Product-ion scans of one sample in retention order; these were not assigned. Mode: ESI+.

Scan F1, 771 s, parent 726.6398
91.0679 <16>
105.0827 <16>
119.1035 <15>
121.1175 <23>
131.1044 <15>
147.1358 <23>
149.1513 <23>
266.3262 <16>
279.3089 <21>
337.3206 <100>
338.3221 <28>
339.3361 <19>
361.3225 <67>
363.3378 <27>
364.3123 <23>
390.3328 <25>
585.5994 <24>
586.6083 <26>

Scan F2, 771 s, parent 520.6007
252.3118 <12>
264.3147 <100>
265.3173 <20>
282.3277 <14>

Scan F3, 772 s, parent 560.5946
177.1556 <4>
189.1613 <5>
264.3190 <4>
314.2489 <4>
355.2830 <4>
405.6921 <3>
443.4031 <3>
517.0270 <5>
545.9145 <5>
547.8301 <3>
552.1750 <2>
552.2313 <3>
553.0351 <3>
556.9690 <3>
557.5838 <3>
558.5700 <4>
558.6384 <4>
560.5942 <100>

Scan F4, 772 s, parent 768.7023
119.1059 <7>
135.1036 <6>
184.1059 <100>
184.1343 <8>
185.1081 <7>
203.2159 <4>
341.3654 <13>
361.3411 <4>
395.3802 <4>
625.6151 <5>
626.6348 <9>
627.6402 <36>
628.6403 <30>
766.6979 <4>

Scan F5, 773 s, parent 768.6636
119.1018 <4>
135.1371 <5>
184.1003 <100>
184.1367 <4>
185.1049 <5>
203.2081 <7>
267.3051 <4>
330.3221 <4>
341.3546 <26>
342.3544 <10>
361.3265 <4>
627.6230 <62>
628.6281 <33>
629.6277 <13>

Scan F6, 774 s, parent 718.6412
94.0892 <5>
95.1019 <5>
135.1362 <8>
149.1516 <5>
184.1003 <15>
185.1155 <5>
239.2726 <8>
265.2917 <8>
308.3375 <11>
313.3193 <5>
339.3335 <7>
575.5874 <22>
576.5849 <5>
577.6008 <100>
577.7108 <5>
578.6033 <39>
579.6055 <13>
580.6159 <6>

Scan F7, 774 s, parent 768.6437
105.0805 <4>
119.1003 <5>
121.1147 <5>
123.1324 <5>
184.0956 <100>
185.0998 <4>
203.2064 <7>
267.3002 <7>
269.2608 <5>
330.3181 <9>
341.3464 <54>
342.3488 <10>
361.3161 <6>
627.6075 <100>
628.6118 <41>
629.6152 <9>

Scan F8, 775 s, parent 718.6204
151.1664 <5>
184.0955 <17>
239.2648 <12>
265.2845 <15>
282.3106 <5>
308.3311 <5>
313.3148 <5>
339.3298 <5>
575.5651 <10>
577.5851 <100>
578.5889 <35>
579.5951 <14>

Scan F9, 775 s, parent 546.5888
137.1516 <9>
179.2057 <8>
185.0972 <8>
246.2584 <14>
250.2859 <13>
252.2958 <16>
262.2861 <100>
263.2892 <39>
264.2986 <37>
266.3195 <9>
280.2991 <22>
284.3317 <8>
326.2599 <8>
338.2934 <8>
338.3227 <8>
513.3595 <7>
528.5701 <8>
546.5964 <8>

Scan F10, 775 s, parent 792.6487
49.9231 <6>
105.0841 <7>
124.1339 <6>
184.0956 <100>
185.0974 <19>
342.3530 <6>
354.3121 <11>
419.3214 <6>
506.4133 <7>
605.6257 <10>
606.6212 <6>
649.5858 <7>
650.6017 <8>
651.6101 <37>
652.6158 <12>
653.6229 <29>
654.6292 <8>
731.5792 <7>

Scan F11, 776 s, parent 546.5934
93.0946 <5>
119.1083 <5>
121.1214 <7>
201.8146 <5>
250.2864 <9>
251.2974 <5>
252.3011 <8>
262.1857 <9>
262.2861 <100>
262.3254 <6>
263.2879 <13>
264.3027 <47>
265.3058 <10>
276.1795 <4>
280.2981 <8>
281.3023 <8>
528.5780 <8>
546.5938 <9>

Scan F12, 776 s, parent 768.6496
109.1161 <4>
121.1167 <4>
133.1174 <6>
184.0975 <49>
203.2062 <7>
267.3017 <5>
269.2575 <5>
330.3195 <8>
331.3251 <5>
341.3483 <51>
342.3529 <11>
627.6130 <100>
628.6154 <48>
629.6171 <13>

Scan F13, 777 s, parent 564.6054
250.2850 <12>
252.3011 <9>
262.2870 <100>
263.2899 <22>
264.3029 <53>
265.3066 <13>
280.3000 <20>
282.3152 <12>
546.5913 <6>

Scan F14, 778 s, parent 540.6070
252.3032 <15>
256.2988 <20>
257.3029 <5>
264.3052 <100>
265.3081 <24>
266.3207 <20>
267.3236 <6>
282.3163 <18>
283.3187 <5>
284.3334 <32>
285.3361 <11>
302.3467 <5>
504.5793 <4>
522.5936 <37>
523.5964 <8>
524.5948 <4>

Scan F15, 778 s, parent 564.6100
252.3029 <17>
262.2891 <57>
263.2929 <11>
264.3051 <100>
265.3072 <21>
280.3040 <8>
282.3188 <20>

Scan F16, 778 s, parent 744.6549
105.0798 <7>
109.1150 <5>
123.0995 <7>
135.1347 <9>
139.1330 <6>
145.1239 <6>
155.0388 <6>
165.1853 <5>
184.0990 <100>
185.1021 <17>
265.2878 <8>
266.2918 <6>
294.2720 <6>
306.3206 <5>
601.5969 <16>
603.6135 <35>
604.6221 <16>
605.6252 <6>

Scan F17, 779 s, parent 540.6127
254.3218 <9>
256.3011 <63>
257.3040 <12>
264.3069 <16>
265.3097 <5>
266.3238 <51>
267.3272 <15>
284.3368 <85>
285.3400 <16>
302.3496 <13>
504.5850 <14>
505.5878 <5>
522.5998 <100>
523.6025 <34>
524.6038 <8>

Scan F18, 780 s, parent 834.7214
183.7819 <13>
184.1007 <100>
184.7831 <5>
185.1075 <5>
187.1062 <5>
358.8352 <6>
550.4160 <7>
651.6009 <10>
651.6364 <8>
834.7264 <16>

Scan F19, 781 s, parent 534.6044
152.1006 <9>
184.1042 <11>
256.3109 <10>
262.2921 <9>
264.3093 <100>
265.3114 <8>
266.3274 <18>
267.3301 <11>
278.3292 <49>
279.3291 <10>
280.3054 <19>
281.3121 <12>
282.3287 <12>
284.3394 <19>
296.3410 <33>
298.3113 <8>
475.8662 <10>
522.5995 <9>

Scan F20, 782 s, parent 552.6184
252.3092 <5>
264.3096 <24>
265.3153 <4>
266.3250 <13>
267.3265 <5>
278.3271 <100>
279.3293 <22>
282.3230 <7>
296.3402 <19>
297.3431 <5>

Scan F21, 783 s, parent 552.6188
250.2932 <9>
252.3077 <10>
256.3061 <4>
264.3103 <100>
265.3150 <18>
266.3254 <11>
278.3277 <89>
279.3301 <13>
282.3233 <19>
283.3270 <5>
296.3432 <15>
297.3460 <5>
516.5962 <6>
534.6101 <5>
535.6097 <4>

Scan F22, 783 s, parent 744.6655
107.1050 <17>
111.1334 <11>
114.1208 <10>
123.1329 <10>
163.1687 <11>
184.1010 <100>
248.2840 <10>
265.2916 <13>
308.3384 <11>
339.3454 <13>
601.6101 <24>
603.6271 <92>
603.7000 <11>
604.6288 <51>
604.7344 <10>
605.6376 <11>
606.6895 <16>
688.6725 <11>

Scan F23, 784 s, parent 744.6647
107.1001 <7>
135.1392 <11>
135.1633 <8>
142.0459 <7>
184.1018 <31>
265.2929 <15>
308.3382 <9>
320.3120 <7>
337.3283 <21>
339.3437 <8>
347.3619 <8>
361.0772 <9>
473.3786 <8>
601.5973 <12>
603.6217 <100>
604.6293 <34>
605.6295 <18>
606.6642 <7>

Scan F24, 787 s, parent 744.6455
95.0993 <28>
97.1134 <15>
109.1111 <9>
112.1428 <10>
121.1144 <17>
135.1352 <11>
151.1692 <13>
165.1909 <13>
184.0974 <33>
265.2878 <41>
267.3043 <15>
308.3335 <21>
339.3312 <22>
603.6102 <100>
603.7023 <16>
604.6156 <43>
605.6354 <26>
615.5826 <10>

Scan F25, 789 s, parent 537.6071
114.1014 <9>
173.1833 <7>
191.2027 <7>
252.3137 <13>
256.2991 <17>
259.2060 <7>
264.3054 <100>
265.3084 <26>
266.3166 <15>
268.3386 <16>
281.3340 <10>
282.3189 <77>
283.3155 <15>
299.3461 <25>
300.3318 <13>
340.1848 <8>
520.5778 <8>
535.4009 <15>

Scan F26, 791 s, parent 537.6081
264.3060 <21>
281.3355 <14>
282.3185 <100>
283.3211 <19>
299.3475 <27>
300.3516 <7>

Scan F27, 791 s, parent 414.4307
135.9513 <7>
179.0048 <6>
184.0966 <12>
191.1380 <5>
193.1658 <6>
231.0821 <6>
247.2130 <5>
257.0674 <7>
282.3220 <5>
301.1814 <5>
304.0519 <6>
344.1983 <5>
352.3487 <7>
356.3489 <7>
367.2422 <7>
375.2125 <6>
412.3743 <6>
414.4310 <100>

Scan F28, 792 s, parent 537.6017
252.3002 <4>
253.3035 <4>
264.3034 <24>
265.3041 <6>
281.3318 <14>
282.3148 <100>
283.3204 <11>
299.3430 <16>
300.3494 <6>
535.3891 <5>

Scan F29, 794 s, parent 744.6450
93.0817 <7>
95.0960 <6>
107.1005 <6>
111.1310 <6>
123.1302 <9>
135.1350 <6>
137.1479 <7>
247.2723 <16>
263.2657 <6>
265.2845 <18>
267.2915 <8>
308.3307 <8>
338.3140 <6>
339.3269 <11>
603.6081 <100>
604.6125 <58>
604.7089 <6>
605.6178 <14>

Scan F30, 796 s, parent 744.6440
111.0944 <8>
121.1124 <7>
135.1345 <11>
155.1368 <9>
167.1653 <10>
184.0975 <15>
193.1768 <8>
223.2055 <9>
252.0966 <7>
267.3000 <8>
308.3377 <7>
310.3499 <8>
341.3523 <7>
542.6910 <7>
603.6072 <100>
603.6708 <11>
604.6100 <66>
605.6143 <25>

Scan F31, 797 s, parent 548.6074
224.2672 <5>
236.2659 <15>
237.2677 <6>
252.3018 <9>
253.3043 <5>
254.2753 <7>
264.3023 <100>
265.3071 <19>
282.3142 <18>
283.3151 <7>
284.3369 <4>
545.4191 <5>

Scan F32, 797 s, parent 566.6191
236.2670 <14>
252.3007 <11>
264.3025 <100>
265.3058 <21>
282.3146 <18>
283.3184 <4>

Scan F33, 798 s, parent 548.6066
224.2657 <7>
236.2676 <18>
237.2672 <7>
252.2986 <14>
253.3043 <8>
254.2814 <5>
264.3019 <100>
265.3053 <23>
282.3111 <14>
283.3194 <8>

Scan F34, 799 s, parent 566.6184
224.2644 <4>
236.2669 <29>
237.2697 <5>
252.2999 <15>
254.2808 <5>
264.3018 <100>
265.3047 <22>
282.3145 <17>

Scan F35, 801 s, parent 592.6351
250.2833 <14>
251.2919 <4>
254.2743 <4>
262.2846 <100>
263.2878 <24>
264.3014 <9>
280.2961 <19>
281.3022 <7>
574.6188 <6>

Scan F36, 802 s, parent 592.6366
236.2660 <7>
250.2833 <12>
251.2852 <8>
262.2858 <100>
263.2884 <25>
264.3010 <5>
280.2966 <17>
312.3641 <4>
574.6232 <6>

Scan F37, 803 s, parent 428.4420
104.0724 <6>
143.0534 <7>
165.1059 <7>
202.1447 <8>
212.1811 <7>
215.1653 <8>
259.2098 <6>
268.2877 <7>
288.2877 <6>
310.1537 <7>
330.2564 <9>
367.3014 <8>
369.0980 <5>
383.2589 <5>
425.3664 <7>
425.4853 <6>
426.4335 <6>
428.4398 <100>

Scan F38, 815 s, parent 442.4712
165.0728 <9>
171.1165 <11>
189.0321 <8>
257.2390 <12>
261.1917 <7>
269.2592 <8>
321.0491 <7>
370.4110 <6>
386.4051 <9>
392.1224 <6>
394.4681 <11>
396.3616 <6>
399.1924 <11>
426.4234 <8>
427.4215 <7>
440.4029 <8>
440.4822 <8>
442.4708 <100>

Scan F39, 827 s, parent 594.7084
60.9297 <8>
135.1469 <8>
160.0070 <9>
203.9250 <13>
219.2545 <10>
222.2644 <10>
224.2856 <15>
236.2321 <11>
236.2888 <82>
254.3071 <14>
264.3239 <100>
265.1109 <8>
265.3286 <45>
282.3396 <32>
336.4058 <9>
558.6830 <14>
559.6752 <9>
576.7018 <10>

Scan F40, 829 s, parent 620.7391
190.9146 <19>
236.2959 <92>
237.2991 <18>
244.0062 <18>
249.0472 <22>
250.3136 <45>
262.3159 <100>
263.3230 <18>
290.0138 <17>
312.0226 <17>
313.3513 <19>
352.0414 <18>
374.0409 <18>
414.1645 <17>
458.1103 <17>
476.1143 <27>
540.1352 <50>
543.3913 <19>

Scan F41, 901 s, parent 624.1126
183.0857 <12>
184.1281 <12>
198.7806 <9>
229.9549 <11>
285.9858 <9>
287.9794 <9>
289.9766 <12>
291.9772 <12>
373.0099 <9>
394.0256 <10>
396.0175 <10>
478.0450 <14>
536.3491 <9>
539.8906 <11>
540.0721 <26>
621.5699 <11>
622.1066 <100>
622.1946 <16>

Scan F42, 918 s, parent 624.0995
123.0102 <10>
145.0361 <12>
246.0241 <13>
269.0052 <11>
291.9583 <12>
308.9611 <11>
331.9798 <13>
351.9908 <13>
352.9698 <11>
357.0636 <10>
387.2529 <10>
458.0172 <27>
476.0713 <10>
478.0348 <18>
540.0507 <20>
558.0732 <20>
618.4777 <12>
622.0864 <100>

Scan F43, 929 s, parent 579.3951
155.0879 <11>
214.0959 <8>
309.0314 <8>
315.1594 <5>
343.2457 <10>
419.2570 <6>
493.3175 <7>
573.5363 <6>
579.3932 <100>

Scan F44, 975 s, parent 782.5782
146.9852 <100>
184.0771 <39>
467.2597 <5>
577.5264 <27>
578.5289 <12>
599.5089 <47>
600.5125 <19>
601.5175 <5>
723.5034 <43>
724.5056 <18>
725.5072 <5>
782.5760 <61>

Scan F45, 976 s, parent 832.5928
146.9847 <67>
184.0769 <23>
203.1827 <4>
341.3103 <13>
489.2427 <6>
627.5411 <23>
628.5435 <9>
649.5248 <100>
650.5278 <38>
651.5302 <12>
773.5187 <53>
774.5219 <29>
775.5256 <7>
832.5925 <74>

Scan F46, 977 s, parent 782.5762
146.9848 <100>
184.0766 <49>
577.5251 <27>
578.5282 <9>
599.5076 <43>
600.5108 <18>
723.5011 <34>
724.5032 <15>
782.5746 <50>

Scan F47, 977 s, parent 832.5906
146.9844 <81>
184.0768 <53>
341.3109 <11>
489.2437 <6>
627.5386 <21>
628.5426 <10>
649.5232 <100>
650.5271 <44>
651.5269 <10>
773.5169 <73>
774.5187 <29>
775.5223 <8>
832.5896 <88>

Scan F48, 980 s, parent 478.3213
119.0824 <13>
123.1115 <12>
125.0089 <13>
133.0989 <21>
158.9656 <14>
163.0125 <36>
167.0108 <15>
216.9139 <13>
228.0011 <13>
308.0214 <12>
308.2885 <13>
337.2677 <44>
339.2821 <100>
357.9193 <14>
387.3400 <13>
419.2535 <19>
462.9141 <14>
478.3222 <67>

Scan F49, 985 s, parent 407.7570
125.0008 <43>
131.0003 <20>
151.0205 <18>
155.0122 <22>
163.0171 <100>
166.0628 <24>
170.9949 <29>
181.0266 <19>
184.0751 <52>
185.0112 <18>
191.0027 <17>
256.0055 <30>
333.1527 <34>
335.1657 <70>
336.1714 <21>
337.1817 <80>
354.1952 <26>
355.1938 <79>

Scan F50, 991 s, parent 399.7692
115.9610 <52>
117.9600 <15>
125.0006 <21>
163.0156 <33>
166.0622 <19>
181.0253 <18>
184.0751 <18>
226.9416 <15>
229.9242 <15>
247.9277 <16>
295.1931 <24>
313.2046 <21>
321.2091 <55>
331.2173 <23>
335.1663 <14>
339.2209 <100>
357.2339 <16>
393.9695 <14>

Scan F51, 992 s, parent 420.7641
124.9996 <25>
163.0158 <88>
170.9164 <20>
181.0282 <20>
184.0742 <53>
237.0577 <21>
255.0773 <23>
295.1981 <26>
321.2103 <56>
329.1157 <20>
333.1508 <32>
335.1682 <100>
336.1755 <29>
337.1790 <66>
339.2203 <74>
343.2011 <20>
355.1908 <68>
357.2325 <32>

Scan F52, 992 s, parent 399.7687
115.9611 <32>
119.9558 <13>
125.0006 <15>
133.9730 <12>
163.0158 <39>
213.9553 <15>
269.9351 <12>
295.1978 <33>
295.9749 <11>
313.2056 <52>
316.9842 <11>
321.2097 <80>
331.2178 <24>
339.2195 <100>
340.2268 <20>
357.2348 <14>
375.9668 <14>
393.9684 <12>

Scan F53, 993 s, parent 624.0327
455.9866 <5>
477.9895 <7>
540.0058 <16>
558.0170 <5>
622.0287 <100>

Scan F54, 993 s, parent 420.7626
125.0008 <39>
163.0156 <54>
184.0734 <31>
226.9366 <20>
256.0034 <25>
295.1963 <28>
313.2047 <27>
321.2102 <85>
331.2177 <26>
333.1544 <21>
335.1680 <100>
337.1821 <32>
338.1828 <18>
339.2202 <84>
340.2200 <33>
353.1824 <21>
355.1954 <44>
357.2275 <38>

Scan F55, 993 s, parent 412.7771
124.9998 <32>
154.9430 <15>
162.9470 <23>
163.0161 <38>
166.0647 <24>
188.9208 <17>
234.9437 <16>
240.1015 <23>
321.2123 <56>
323.2441 <15>
325.2025 <19>
335.1753 <15>
337.2066 <29>
338.2100 <19>
339.2200 <100>
340.2256 <22>
341.2348 <31>
357.2314 <24>

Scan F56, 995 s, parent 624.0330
393.9729 <5>
455.9858 <4>
477.9883 <6>
540.0054 <13>
558.0164 <5>
622.0284 <100>

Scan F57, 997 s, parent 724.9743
64.9676 <15>
214.9226 <19>
364.2597 <17>
487.2123 <15>
493.2992 <15>
535.4879 <16>
582.0097 <22>
601.3871 <15>
602.0193 <21>
641.6555 <14>
642.4261 <14>
682.9524 <20>
683.9425 <47>
701.9579 <100>
702.9603 <27>
703.9590 <32>
704.9549 <24>
711.9550 <28>

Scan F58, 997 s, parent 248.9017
97.9922 <11>
111.0868 <10>
115.9596 <100>
116.9626 <11>
124.0860 <14>
125.0867 <13>
131.9757 <10>
133.9731 <14>
140.9139 <10>
146.9052 <13>
155.9800 <10>
157.0170 <12>
161.1035 <10>
177.9127 <11>
200.8638 <11>
205.9209 <11>
206.1494 <10>
227.8700 <10>

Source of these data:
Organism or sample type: Homo sapiens
Mass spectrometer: maXis
Study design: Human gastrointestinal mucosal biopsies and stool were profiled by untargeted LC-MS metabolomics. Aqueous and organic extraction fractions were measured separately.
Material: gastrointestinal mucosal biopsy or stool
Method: organic extract, maXis
Data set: Human dataset
